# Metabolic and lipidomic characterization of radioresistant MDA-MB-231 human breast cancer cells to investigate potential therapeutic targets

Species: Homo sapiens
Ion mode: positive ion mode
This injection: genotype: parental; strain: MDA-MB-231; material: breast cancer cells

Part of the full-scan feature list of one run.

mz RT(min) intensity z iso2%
735.7 1.87 2.1e4 - -
686.0 1.87 1.9e4 - -
616.1 1.87 1.6e4 - -
782.5 1.87 3.3e4 - -
815.1 1.87 3.1e4 - -
821.1 1.87 2.6e4 - -
627.0 1.87 2.5e4 - -
825.3 1.87 2.2e4 - -
718.2 1.87 2.2e4 - -
622.8 1.87 2.1e4 - -
749.5 1.87 1.8e4 - -
792.5 1.87 1.8e4 - -
718.4 1.87 2.5e4 - -
757.9 1.87 2.4e4 - -
748.5 1.87 2.2e4 - -
592.2 1.88 2.4e4 - -
794.6 1.88 2.3e4 - -
607.9 1.88 2.2e4 - -
631.0 1.88 2.0e4 - -
480.6 1.88 1.8e4 - -
601.5 1.88 1.6e4 - -
780.4 1.88 1.8e4 - -
578.9 1.88 3.5e4 - -
817.4 1.88 2.5e4 - -
719.8 1.88 2.4e4 - -
585.2 1.88 2.3e4 - -
833.0 1.88 2.3e4 - -
617.2 1.88 2.0e4 - -
641.1 1.88 2.0e4 - -
768.3 1.88 2.0e4 - -
1035.4 1.88 1.9e4 - -
746.9 1.88 1.9e4 - -
850.4 1.88 1.6e4 - -
532.4 1.88 2.0e4 - -
746.1 1.88 1.7e4 - -
785.6 1.88 3.3e4 - -
592.7 1.88 2.7e4 - -
578.2 1.88 2.6e4 - -
611.5 1.88 2.4e4 - -
808.3 1.88 2.0e4 - -
